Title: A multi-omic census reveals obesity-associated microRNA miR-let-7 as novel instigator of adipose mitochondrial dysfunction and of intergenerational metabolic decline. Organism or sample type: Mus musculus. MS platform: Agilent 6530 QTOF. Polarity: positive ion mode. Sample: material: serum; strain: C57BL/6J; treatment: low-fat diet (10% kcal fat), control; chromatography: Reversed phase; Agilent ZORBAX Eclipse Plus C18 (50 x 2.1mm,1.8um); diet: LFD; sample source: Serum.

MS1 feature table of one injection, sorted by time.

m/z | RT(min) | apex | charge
460.235 | 4.17 | 1.1e3 | -
110.010 | 4.17 | 1.0e3 | -
931.151 | 4.17 | 9.3e2 | 3
263.076 | 4.17 | 7.0e2 | -
244.154 | 4.18 | 2.5e3 | -
127.039 | 4.18 | 2.2e3 | -
429.245 | 4.18 | 1.9e3 | -
559.894 | 4.18 | 1.7e3 | -
167.012 | 4.18 | 1.2e3 | -
389.180 | 4.18 | 1.0e3 | -
151.033 | 4.18 | 8.3e2 | -
142.961 | 4.18 | 7.8e2 | -
434.200 | 4.18 | 3.0e3 | -
226.164 | 4.18 | 2.9e3 | -
140.068 | 4.18 | 2.4e3 | -
412.219 | 4.18 | 2.0e3 | -
122.964 | 4.18 | 1.4e3 | -
178.121 | 4.18 | 1.1e3 | -
155.153 | 4.18 | 7.5e2 | -
583.212 | 4.19 | 4.3e3 | 1
577.201 | 4.19 | 4.1e3 | -
83.051 | 4.19 | 2.8e3 | -
166.086 | 4.19 | 1.4e3 | -
120.080 | 4.19 | 7.1e2 | -
113.060 | 4.19 | 1.7e3 | -
261.132 | 4.19 | 1.7e3 | -
328.161 | 4.19 | 1.6e3 | -
183.099 | 4.19 | 9.4e2 | -
466.245 | 4.20 | 2.2e3 | -
225.113 | 4.20 | 1.5e3 | -
167.015 | 4.20 | 8.4e2 | -
227.173 | 4.20 | 8.4e2 | -
559.884 | 4.20 | 7.7e2 | -
143.106 | 4.20 | 3.8e3 | -
310.977 | 4.20 | 1.9e3 | -
225.109 | 4.20 | 1.6e3 | -
333.113 | 4.20 | 1.4e3 | -
404.245 | 4.20 | 1.0e3 | -
274.111 | 4.21 | 3.3e3 | -
160.097 | 4.21 | 3.3e3 | -
